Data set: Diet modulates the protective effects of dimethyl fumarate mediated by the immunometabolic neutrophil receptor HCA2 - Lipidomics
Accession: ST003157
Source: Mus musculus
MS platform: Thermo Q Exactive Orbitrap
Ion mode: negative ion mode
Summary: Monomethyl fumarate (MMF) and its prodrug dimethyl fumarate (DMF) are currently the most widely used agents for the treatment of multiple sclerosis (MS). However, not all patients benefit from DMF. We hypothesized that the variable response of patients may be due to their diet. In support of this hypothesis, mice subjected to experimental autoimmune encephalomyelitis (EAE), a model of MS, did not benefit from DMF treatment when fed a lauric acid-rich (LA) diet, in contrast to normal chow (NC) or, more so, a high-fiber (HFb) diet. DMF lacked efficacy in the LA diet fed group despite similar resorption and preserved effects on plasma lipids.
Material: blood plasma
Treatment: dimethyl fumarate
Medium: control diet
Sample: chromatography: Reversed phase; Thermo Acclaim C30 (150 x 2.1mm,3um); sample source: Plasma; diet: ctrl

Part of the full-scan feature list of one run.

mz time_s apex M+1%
1691.165 611 2.0e5 -
1596.159 611 1.8e5 109
833.565 611 1.8e5 59
783.574 611 1.6e5 -
1759.156 611 1.6e5 -
1860.105 611 1.4e5 -
1899.123 611 1.2e5 -
1814.146 611 1.2e5 -
1830.135 611 1.0e5 -
1102.538 611 1.0e5 -
1801.129 611 8.6e4 -
293.176 614 5.2e5 -
664.329 614 2.6e5 -
1718.162 617 4.7e5 100
1664.177 617 4.6e5 -
1646.175 617 4.3e5 86
361.163 617 4.1e5 -
1798.148 617 2.8e5 -
1756.174 617 2.8e5 149
1557.116 617 2.6e5 -
1786.148 617 2.6e5 123
1676.192 617 2.5e5 -
1733.161 617 1.7e5 -
1800.149 617 1.6e5 -
1826.145 617 1.2e5 -
1662.168 621 6.9e5 -
1688.186 621 6.4e5 104
1622.175 621 5.1e5 102
895.581 621 4.5e5 -
960.595 621 4.5e5 -
1677.184 621 4.3e5 75
936.550 621 2.9e5 -
1789.139 621 2.9e5 -
1704.152 621 2.8e5 78
1637.158 621 2.6e5 -
877.646 621 1.1e5 -
911.567 624 7.4e5 58
1609.194 624 7.1e5 121
864.613 624 6.8e5 54
2514.727 624 6.7e5 -
773.536 624 6.6e5 -
1512.119 624 6.1e5 -
955.555 624 5.3e5 -
1749.130 624 4.7e5 -
2583.709 624 3.5e5 -
1817.117 624 2.5e5 -
543.442 624 1.1e5 -
892.536 628 5.6e5 -
1774.144 628 5.3e5 114
2472.752 628 3.9e5 -
2540.735 628 3.5e5 -
2439.708 628 2.5e5 -
1842.128 628 2.5e5 -
1577.150 628 2.2e5 -
1558.108 628 2.1e5 88
2535.723 628 2.1e5 -
2474.743 628 1.8e5 -
770.536 628 1.6e5 -
1606.121 632 7.3e5 121
2465.720 632 4.6e5 -
2367.701 632 4.4e5 -
1548.159 632 4.2e5 98
1535.179 632 3.9e5 -
2365.695 632 3.0e5 -
1563.141 632 2.7e5 -
2345.702 632 2.7e5 96
1574.172 632 1.8e5 -
2383.692 632 1.4e5 -
728.524 636 5.7e5 -
886.581 636 4.8e5 -
1647.151 636 4.1e5 88
1554.123 636 4.0e5 -
1578.164 636 3.9e5 84
1603.169 636 3.6e5 59
1556.128 636 3.4e5 -
2529.682 636 3.0e5 -
281.248 636 2.6e5 -
2407.717 636 2.1e5 -
767.545 636 1.8e5 -
1572.155 636 9.7e4 -
2459.692 638 7.2e5 149
750.545 638 5.4e5 -
821.566 638 4.3e5 -
803.975 638 3.1e5 -
1103.573 638 1.8e5 -
862.536 638 1.4e5 -
2417.727 642 5.6e5 136
1726.146 642 4.0e5 124
2441.723 642 3.9e5 141
812.542 642 2.1e5 -
1750.146 646 5.6e5 90
2373.734 646 5.4e5 210
808.551 646 4.4e5 53
2468.738 646 3.5e5 -
2561.732 646 3.0e5 -
868.535 646 2.9e5 -
858.524 646 1.6e5 -
871.576 650 6.8e5 -
795.517 650 4.9e5 55
1612.133 650 4.4e5 -
2410.717 650 2.7e5 -
741.591 650 2.3e5 -
2421.733 650 2.2e5 -
2490.755 650 2.0e5 -
2518.754 653 6.4e5 85
2609.735 653 5.5e5 151
700.529 653 4.8e5 -
936.597 653 4.7e5 52
1678.207 653 4.2e5 106
1654.155 653 3.8e5 110
1681.174 653 2.5e5 -
1747.190 653 2.3e5 -
1153.587 653 2.0e5 -
1002.526 653 2.0e5 -
2466.752 653 1.6e5 -
2499.776 657 4.3e5 109
875.568 657 4.1e5 71
1749.160 657 2.1e5 -
984.552 657 1.9e5 -
2559.738 657 1.9e5 -
1777.160 660 6.1e5 -
892.607 660 3.8e5 -
2494.751 664 5.7e5 98
1673.162 664 4.6e5 -
2453.774 664 3.9e5 -
829.957 667 6.1e5 151
772.525 667 5.1e5 -
1639.238 667 4.0e5 -
699.495 667 3.8e5 -
830.953 667 3.5e5 -
872.604 667 3.3e5 81
1660.205 667 3.3e5 65
404.298 667 3.2e5 -
771.647 667 3.1e5 -
404.047 667 2.9e5 -
267.083 667 2.0e5 -
1747.145 667 1.9e5 -
266.861 667 1.4e5 -
267.314 667 1.2e5 -
267.092 670 6.9e5 -
584.525 670 6.1e5 -
1615.961 670 6.1e5 -
1606.154 670 5.7e5 114
266.869 670 5.6e5 68
1698.187 670 3.3e5 86
279.233 670 2.9e5 -
832.218 670 2.8e5 -
838.558 670 2.7e5 -
1528.129 670 2.7e5 88
1633.181 670 2.6e5 -
266.972 670 2.4e5 -
960.550 670 2.3e5 -
1129.592 670 2.3e5 -
2830.045 670 2.2e5 -
2415.781 670 2.1e5 154
2419.763 670 2.1e5 81
274.534 670 1.7e5 -
283.264 670 1.6e5 -
2487.746 670 1.5e5 -
1915.175 670 1.4e5 -
798.603 670 1.2e5 -
581.526 673 5.5e5 -
438.098 673 3.3e5 -
944.571 673 2.1e5 -
1701.162 673 1.6e5 -
274.646 673 1.1e5 -
274.423 673 1.1e5 -
847.584 676 6.8e5 42
912.593 676 5.5e5 64
758.537 676 3.3e5 59
736.526 676 2.8e5 -
2391.746 676 1.9e5 147
1604.184 676 1.4e5 132
2537.734 679 6.8e5 187
2407.711 679 6.0e5 -
1391.927 679 5.9e5 76
1634.180 679 2.4e5 -
850.562 679 2.0e5 -
2461.730 679 1.4e5 -
792.557 682 6.8e5 51
826.564 682 6.2e5 -
1689.105 682 5.3e5 55
901.592 682 4.3e5 -
1649.158 682 4.3e5 88
2605.726 682 3.6e5 156
2674.710 682 3.1e5 98
724.530 682 2.6e5 -
1676.152 682 2.3e5 -
2476.710 682 1.9e5 -
2543.688 682 1.7e5 -
1578.148 682 1.7e5 -
1658.158 682 1.6e5 84
2562.738 682 1.3e5 -
902.516 685 4.9e5 60
1594.146 685 3.4e5 82
931.552 685 3.2e5 -
888.550 685 2.8e5 74
902.554 685 2.6e5 45
970.503 685 2.1e5 -
980.585 685 2.0e5 57
1757.093 685 1.9e5 -
2742.701 685 1.7e5 -
915.571 685 1.6e5 -
1825.082 685 1.5e5 -
1776.159 685 1.5e5 112
1028.538 685 1.3e5 -
1742.128 685 1.2e5 128
1770.149 685 1.1e5 -
1481.894 685 7.9e4 -
2585.690 685 7.2e4 -
876.538 688 5.8e5 48
1888.132 688 4.5e5 125
1956.120 688 2.8e5 103
956.540 688 2.7e5 50
1048.570 688 1.9e5 57
1662.128 688 1.9e5 -
2025.113 688 1.8e5 -
872.564 688 1.8e5 44
1679.208 688 1.6e5 -
983.558 688 1.5e5 -
1534.861 688 1.1e5 -
1845.151 688 1.0e5 -
1837.133 688 9.6e4 -
1810.118 688 9.3e4 123
1726.146 688 9.2e4 93
1096.525 688 9.0e4 -
1879.110 688 8.5e4 -
1170.531 691 6.1e5 57
1238.517 691 3.6e5 58
960.596 691 2.7e5 -
944.527 691 2.5e5 -
990.570 691 2.3e5 -
1024.526 691 1.9e5 -
1618.943 691 1.9e5 -
815.633 691 1.8e5 51
1092.513 691 1.4e5 -
1116.561 691 1.4e5 -
1051.546 691 1.4e5 -
1058.558 691 1.2e5 -
940.553 691 1.0e5 -
1119.533 691 9.9e4 -
1184.547 691 8.1e4 -
870.551 691 6.7e4 -
792.580 695 6.5e5 47
789.615 695 4.9e5 44
769.560 695 2.9e5 -
908.599 695 2.2e5 -
702.546 695 1.9e5 -
914.652 695 1.5e5 -
839.565 695 1.4e5 -
729.595 695 9.6e4 -
869.611 697 6.8e5 -
1528.133 697 6.8e5 91
1014.491 697 5.2e5 -
1597.124 697 4.2e5 -
1664.111 697 3.3e5 -
889.586 697 3.1e5 -
780.593 697 1.7e5 58
934.617 697 1.5e5 -
937.599 697 1.1e5 -
1016.585 700 3.7e5 80
1690.120 700 3.3e5 93
890.629 700 2.2e5 47
954.569 700 2.2e5 45
1666.204 700 2.2e5 112
1758.105 700 2.0e5 107
1084.571 700 2.0e5 67
1579.153 700 2.0e5 58
1646.136 700 1.4e5 88
1022.554 700 1.2e5 -
1802.180 700 8.5e4 138
788.583 703 7.3e5 42
913.582 703 6.7e5 -
1692.222 703 5.8e5 109
758.572 703 5.7e5 48
1710.189 703 5.2e5 106
1622.135 703 5.1e5 97
800.562 703 4.9e5 54
980.676 703 4.1e5 65
886.581 703 4.1e5 52
1472.884 703 3.8e5 90
1760.214 703 3.4e5 115
1778.177 703 3.3e5 118
762.511 703 3.2e5 60
1630.208 703 2.6e5 114
726.547 703 2.5e5 -
1828.196 703 2.3e5 119
1698.197 703 2.1e5 111
1846.163 703 2.0e5 113
1734.198 703 1.7e5 99
941.590 703 1.5e5 -
1766.180 703 1.5e5 105
1914.148 703 1.3e5 -
728.562 703 1.3e5 -
1897.183 703 1.3e5 -
916.569 703 1.2e5 -
849.584 703 1.1e5 -
1835.165 703 1.1e5 -
986.568 703 9.8e4 -
1652.222 703 6.9e4 -
1931.143 703 6.1e4 103
846.580 707 5.9e5 -
1654.139 707 5.8e5 -
1872.176 707 5.3e5 124
871.623 707 4.0e5 -
1722.125 707 3.4e5 99
1940.165 707 3.2e5 107
938.610 707 3.2e5 63
2548.803 707 2.6e5 -
2480.815 707 2.6e5 -
873.602 707 2.5e5 62
2616.795 707 2.5e5 -
932.602 707 2.1e5 66
900.635 707 2.0e5 70
2008.154 707 1.5e5 125
1676.226 707 1.4e5 93
781.623 707 1.3e5 -
1728.176 707 1.3e5 45
1007.602 707 1.2e5 -
1794.172 707 1.2e5 -
984.560 707 1.2e5 -
2076.142 707 1.1e5 96
1155.609 707 1.1e5 60
405.190 707 9.0e4 -
1862.157 707 8.9e4 110
1122.547 707 8.8e4 -
1075.592 707 8.7e4 -
1796.168 707 8.5e4 -
1000.591 707 7.5e4 -
1964.160 707 7.3e4 -
1982.131 707 6.7e4 118
1650.210 707 6.4e4 -
609.342 707 5.9e4 -
1090.544 707 5.7e4 -
910.521 711 5.7e5 60
978.510 711 3.1e5 -
982.554 711 2.1e5 -
1050.542 711 1.8e5 -
1046.495 711 1.6e5 -
1009.578 711 1.1e5 -
970.588 711 8.9e4 -
1054.556 711 8.5e4 -
1038.578 711 7.0e4 -
1128.560 715 7.6e5 62
878.554 715 3.4e5 52
852.539 715 2.0e5 -
814.563 715 1.8e5 -
1576.190 715 1.7e5 95
909.638 715 1.6e5 51
852.578 715 1.4e5 50
1118.530 715 1.3e5 -
974.573 715 1.0e5 -
902.596 715 9.1e4 -
1714.182 715 8.9e4 -
1984.137 715 7.5e4 -
1211.569 715 5.5e4 -
704.562 718 6.6e5 39
1196.548 718 4.8e5 59
1264.534 718 2.7e5 60
832.570 718 1.8e5 -
1602.207 718 1.7e5 86
900.553 718 1.7e5 51
906.586 718 1.7e5 -
946.543 718 1.6e5 54
968.544 718 1.2e5 -
1142.576 718 1.2e5 56
1781.173 718 1.0e5 -
1077.562 718 9.7e4 -
1400.509 718 9.5e4 74
1145.552 718 9.1e4 -
1186.517 718 8.6e4 75
1656.227 718 7.9e4 112
1042.559 718 7.8e4 -
1724.213 718 7.6e4 -
1930.141 718 6.9e4 -
2078.137 718 6.4e4 -
2011.151 718 6.2e4 -
1190.532 718 5.9e4 -
1860.181 718 5.4e4 111
2024.127 718 5.0e4 -
836.582 721 3.8e5 48
1680.221 721 1.6e5 106
916.646 721 1.1e5 -
1740.199 721 1.0e5 47
847.621 721 9.4e4 -
1036.534 721 8.5e4 -
1952.167 721 8.0e4 -
904.573 721 7.4e4 -
1876.163 721 7.4e4 -
1954.174 721 6.6e4 -
2020.156 721 4.8e4 -
1004.586 723 6.6e5 54
808.587 723 5.1e5 42
1072.574 723 4.0e5 59
752.563 723 3.7e5 39
858.586 723 3.6e5 69
815.632 723 2.4e5 -
1332.523 723 1.6e5 58
1534.863 723 1.5e5 79
1748.210 723 1.3e5 101
